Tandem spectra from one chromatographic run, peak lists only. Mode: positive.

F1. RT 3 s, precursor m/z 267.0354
73.047 100
91.058 86
114.074 4
211.028 6
225.043 6
227.023 10
229.001 32
247.013 5
248.989 5
251.004 7
252.983 26
265.020 20
267.035 19

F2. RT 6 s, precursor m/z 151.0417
67.055 29
73.047 35
75.044 43
79.055 26
81.071 44
91.058 31
93.055 31
95.049 21
95.086 58
100.936 69
123.081 34
151.042 100

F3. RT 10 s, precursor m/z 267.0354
73.047 100
75.027 4
91.058 91
114.073 4
211.026 6
225.042 7
227.022 11
229.001 34
240.947 4
247.013 6
248.989 4
251.005 9
252.983 27
265.020 22
267.035 18

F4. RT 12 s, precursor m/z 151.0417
67.054 28
70.075 23
73.047 44
75.044 28
89.125 19
91.057 35
93.037 28
93.054 26
95.050 27
95.086 45
96.911 18
100.936 29
105.070 29
109.065 48
109.102 31
123.081 27
151.041 100

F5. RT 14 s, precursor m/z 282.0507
55.963 3
73.047 39
74.047 8
74.051 4
75.013 6
75.018 4
91.058 35
92.057 9
226.042 9
230.001 6
266.020 17
266.999 12
267.999 100
268.978 7
269.975 4
282.051 37

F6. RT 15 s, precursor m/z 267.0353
73.047 100
91.058 86
114.073 4
211.027 5
225.042 6
227.022 11
229.001 36
240.947 4
247.012 5
248.987 4
251.005 8
252.983 26
265.020 22
267.035 21

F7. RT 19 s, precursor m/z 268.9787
57.457 3
63.311 3
94.630 3
134.212 3
199.641 4
207.614 3
268.978 100

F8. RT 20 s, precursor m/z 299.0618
118.932 5
195.837 6
241.810 5
281.052 8
283.030 20
299.062 100

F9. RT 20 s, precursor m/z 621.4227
74.097 100
147.186 9
183.162 56
185.159 14

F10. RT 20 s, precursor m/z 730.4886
74.097 100
147.186 12
183.162 86
185.159 19
292.227 5

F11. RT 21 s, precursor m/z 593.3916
74.097 100
123.860 3
147.186 9
183.162 49
185.160 10
218.165 14
303.337 6
488.976 4
537.320 3

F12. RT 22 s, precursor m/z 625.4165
74.097 100
147.186 8
155.881 4
183.163 20
185.159 39
303.309 6
303.341 9
396.223 5

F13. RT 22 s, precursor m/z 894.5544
74.097 75
137.034 5
147.186 21
183.162 100
185.159 34
303.325 13
401.295 9
403.290 24

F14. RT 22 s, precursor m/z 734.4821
74.097 100
147.185 14
183.162 51
185.159 56
294.224 6

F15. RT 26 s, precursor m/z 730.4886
74.097 100
147.185 14
183.162 96
185.159 20
216.783 6
292.229 5
294.224 4

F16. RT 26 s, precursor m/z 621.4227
74.097 100
147.186 10
183.162 51
185.159 12

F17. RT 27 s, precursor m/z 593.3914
74.097 100
90.067 4
138.127 4
147.185 12
183.162 57
185.159 14
218.160 15
220.198 3
303.339 5
466.484 4

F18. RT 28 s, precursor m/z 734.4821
63.895 3
65.978 3
74.097 100
147.186 16
183.162 69
185.159 62
276.141 3
294.225 7
459.009 4

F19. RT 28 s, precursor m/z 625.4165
74.097 100
139.104 5
147.185 7
149.005 4
183.162 21
185.159 41
273.704 4
303.320 13
420.819 5
505.193 5

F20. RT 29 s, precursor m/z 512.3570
66.057 4
74.097 100
147.185 12
183.163 28
185.159 9
224.260 8
303.323 5
311.214 5
348.214 4
356.296 6
462.427 4

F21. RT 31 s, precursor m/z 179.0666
115.024 12
133.035 84
138.040 5
151.045 40
156.051 100
174.025 16
174.061 43
179.065 16

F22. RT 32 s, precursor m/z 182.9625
98.978 8
116.989 20
126.973 4
134.999 56
144.983 14
153.010 32
162.994 100
172.978 10

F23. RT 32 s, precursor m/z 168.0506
84.960 5
140.056 10
158.066 100
162.994 10
168.051 3

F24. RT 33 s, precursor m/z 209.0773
84.960 6
140.056 7
158.066 46
162.994 17
168.050 7
176.077 27
186.011 4
186.061 100
204.072 20
209.077 7

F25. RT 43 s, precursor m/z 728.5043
80.948 100
82.945 50
96.922 11
138.907 10
140.903 11
164.921 12
196.865 13
198.862 18
200.859 13
216.910 39
256.821 19
258.818 30
303.336 11
306.852 36
322.825 17
376.758 10
378.756 13
484.731 11

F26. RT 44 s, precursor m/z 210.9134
80.949 14
82.945 100
84.082 6
89.030 14
109.995 5
132.072 18

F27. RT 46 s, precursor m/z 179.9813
82.014 38
100.025 100
118.035 44
123.040 5
141.051 3
174.976 5
179.981 30

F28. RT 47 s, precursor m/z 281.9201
64.016 100
98.946 4
116.869 4
119.147 4
207.967 4
217.998 4
261.121 5
264.159 5

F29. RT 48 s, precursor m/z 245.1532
57.071 5
74.097 100
111.092 5
164.921 23
218.773 4
227.119 3
245.151 15

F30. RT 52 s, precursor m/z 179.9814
82.014 36
100.025 100
118.035 47
123.041 5
156.966 3
162.091 6
174.975 5
179.981 29

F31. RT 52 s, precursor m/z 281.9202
64.016 100
74.097 17
226.076 11
236.129 10
264.162 10

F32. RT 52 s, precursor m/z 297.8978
74.097 81
90.004 50
94.065 55
126.942 46
142.087 44
220.880 100
234.077 54

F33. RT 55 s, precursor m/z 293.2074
55.952 12
74.097 100
80.949 17
122.936 13
149.023 19
151.136 15
188.092 20
230.082 14
247.107 24
249.091 13
275.104 41
275.139 29

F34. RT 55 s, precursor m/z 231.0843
98.060 7
231.084 100

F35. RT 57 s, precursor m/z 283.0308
58.964 4
89.060 6
93.071 5
141.143 4
164.921 17
180.103 5
192.069 6
218.209 19
237.087 11
237.125 6
265.084 9
265.119 13
266.102 6
267.000 18
268.978 100
269.009 7

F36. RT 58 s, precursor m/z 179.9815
82.014 35
100.025 100
118.035 45
123.041 5
162.091 16
174.975 5
179.981 32

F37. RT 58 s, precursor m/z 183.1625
57.071 9
74.097 100
81.071 3
105.034 3
113.964 7
116.966 3
124.075 3
137.096 4
155.975 7
159.945 7

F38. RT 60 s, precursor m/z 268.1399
74.097 53
96.045 3
108.090 3
142.087 4
153.004 13
171.014 100
176.110 15
195.050 4
208.133 12
250.070 4
250.129 26
268.143 81

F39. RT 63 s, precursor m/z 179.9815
82.014 35
100.025 100
114.971 3
118.035 48
123.040 4
134.060 4
134.096 6
141.050 3
148.075 4
174.986 3
179.981 28

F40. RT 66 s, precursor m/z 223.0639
52.025 4
62.898 5
68.983 5
73.048 6
120.081 6
136.076 5
164.920 100
177.103 18
181.978 6
199.989 9
201.948 4
205.098 36
207.034 6
223.066 20

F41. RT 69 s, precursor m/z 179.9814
55.055 3
82.014 36
100.025 100
118.035 45
123.041 4
134.060 4
137.987 4
148.075 6
152.070 6
162.092 5
170.074 3
179.982 29

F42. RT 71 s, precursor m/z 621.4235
74.097 100
147.185 9
183.163 54
185.159 15
207.925 7
207.954 6
216.749 14
216.775 38
303.319 11
409.165 7

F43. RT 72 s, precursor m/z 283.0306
61.904 3
73.875 3
74.097 5
89.060 5
164.921 6
165.103 4
218.836 7
218.861 6
237.085 3
265.119 7
266.999 14
268.978 100

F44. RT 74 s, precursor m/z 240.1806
58.066 34
89.060 100
133.086 39
155.118 48
180.138 96
194.082 74
222.078 44
222.149 88

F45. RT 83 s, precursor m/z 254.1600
74.097 42
93.077 49
110.061 52
128.040 58
148.076 47
164.107 51
193.085 48
208.097 89
224.251 67
230.903 69
236.092 100
236.165 82
248.913 94

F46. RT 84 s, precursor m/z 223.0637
107.086 23
163.074 24
164.920 39
177.103 35
202.222 23
205.097 100
205.134 87

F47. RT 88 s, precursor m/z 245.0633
69.034 4
74.097 21
187.058 6
245.063 100

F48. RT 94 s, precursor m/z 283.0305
89.060 18
107.086 6
149.060 6
163.075 11
164.070 7
176.108 6
178.089 6
191.070 8
265.082 13
265.118 18
266.103 6
266.998 11
268.978 100

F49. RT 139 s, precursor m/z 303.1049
72.931 3
74.097 4
100.112 5
143.084 3
159.117 4
169.101 4
185.096 4
224.279 6
229.086 4
245.098 8
257.118 4
303.104 100

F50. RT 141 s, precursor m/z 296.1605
50.897 2
74.097 10
107.875 2
161.096 2
162.103 32
189.090 2
190.999 2
205.087 2
250.106 4
278.103 3
278.145 3
296.159 100

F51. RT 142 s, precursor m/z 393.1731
74.097 20
90.920 5
159.080 4
224.274 7
227.107 6
297.073 4
335.168 26
347.120 6
375.114 12
393.167 100

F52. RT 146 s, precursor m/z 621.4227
65.928 6
74.097 100
147.185 8
183.163 49
185.160 13
219.754 10
222.791 6
438.800 6

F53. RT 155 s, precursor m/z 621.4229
74.097 100
183.163 31
185.159 15
279.056 6
393.392 7
408.016 7
498.138 6
536.089 7
547.581 7

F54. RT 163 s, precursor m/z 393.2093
74.097 11
153.150 3
159.079 3
171.079 3
179.072 3
199.111 3
226.786 3
283.096 3
301.109 4
303.323 3
315.127 3
325.125 3
329.102 4
347.116 4
357.184 3
375.109 5
375.156 4
393.208 100

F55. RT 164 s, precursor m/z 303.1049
74.097 15
157.102 9
169.101 10
187.111 7
189.092 6
211.113 7
213.091 8
213.128 7
215.107 10
221.977 14
229.085 7
245.099 11
257.118 7
290.873 6
303.102 100

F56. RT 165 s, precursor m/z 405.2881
57.071 7
60.089 5
70.079 5
74.097 100
83.054 5
91.951 5
161.061 6
267.101 5
303.326 6
359.116 6

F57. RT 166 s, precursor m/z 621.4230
74.097 100
94.857 6
147.185 11
183.162 53
185.158 13
396.344 5
447.122 7

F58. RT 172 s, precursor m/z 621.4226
74.097 100
121.867 6
146.823 6
147.185 9
183.162 48
185.159 11
303.331 7
366.075 6
373.276 5

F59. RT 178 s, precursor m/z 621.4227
52.044 4
74.097 100
147.186 13
183.162 44
185.159 12
191.222 5
218.262 19
269.834 6
414.937 6

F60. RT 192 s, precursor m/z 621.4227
74.097 100
147.186 6
183.162 52
185.160 12
303.336 8
506.695 4

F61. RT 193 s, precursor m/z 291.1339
136.075 9
157.102 13
159.117 12
162.092 13
173.096 10
189.091 11
200.107 17
203.107 12
212.106 9
227.106 11
228.101 15
230.117 11
245.084 10
245.129 100
246.113 23
273.124 45
274.108 23
291.133 64

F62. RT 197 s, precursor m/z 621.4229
74.097 100
112.967 5
147.185 8
183.162 51
185.160 14
187.790 6
303.318 11
492.737 6

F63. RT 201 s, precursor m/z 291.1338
124.076 100
131.086 7
143.086 11
145.101 12
157.101 11
159.117 10
168.066 9
171.080 7
173.096 8
185.097 8
199.112 10
218.982 10
219.007 9
231.102 8
245.129 77
247.144 7
273.118 7
291.133 61

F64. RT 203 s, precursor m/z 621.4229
74.097 100
85.024 5
147.185 12
183.162 52
185.160 17
218.058 29
303.312 6
386.097 6
557.445 6

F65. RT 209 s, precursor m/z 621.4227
74.097 100
147.186 8
183.162 46
185.160 12
219.053 11
480.740 5
490.945 5

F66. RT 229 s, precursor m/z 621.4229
62.075 3
74.097 100
147.186 9
183.162 56
185.159 14
380.816 4
450.851 5

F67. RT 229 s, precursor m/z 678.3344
56.032 4
71.070 4
74.097 14
185.160 5
217.970 18
236.905 4
303.343 4
525.288 100

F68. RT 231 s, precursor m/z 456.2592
57.071 10
74.097 100
218.041 13
303.318 4

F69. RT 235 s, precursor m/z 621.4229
74.097 100
147.185 8
183.163 47
185.159 12
209.902 3
217.973 15
303.326 5
585.672 4

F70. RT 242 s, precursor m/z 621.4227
74.097 100
75.100 3
147.186 9
183.162 45
185.159 13
372.860 3

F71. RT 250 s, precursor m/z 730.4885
74.097 100
74.915 6
112.980 7
147.185 13
183.162 98
185.158 16
274.015 6
292.227 9
414.386 6
551.128 7
576.464 6

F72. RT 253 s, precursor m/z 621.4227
74.097 100
77.007 3
147.186 9
183.162 65
185.159 14
218.131 17
245.904 3
303.332 5

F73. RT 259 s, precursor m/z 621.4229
74.097 100
147.185 15
183.162 44
185.159 13
303.327 8
587.545 3

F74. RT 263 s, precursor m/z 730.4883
65.008 4
74.097 100
147.186 16
183.162 93
185.159 20
216.158 5
222.065 5
222.109 9
273.228 5
384.409 6
474.656 5
503.565 4
715.157 5

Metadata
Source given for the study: environmental samples
Instrument: Q Exactive HF
Preparation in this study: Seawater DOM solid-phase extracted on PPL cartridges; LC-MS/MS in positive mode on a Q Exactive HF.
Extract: PPL solid-phase extraction
Method: LC-MS/MS positive mode, Q Exactive HF
Material: seawater dissolved organic matter
Setting: incubation experiment E3
Title: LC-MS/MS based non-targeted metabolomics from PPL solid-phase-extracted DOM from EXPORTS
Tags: DOM, LC-MS/MS
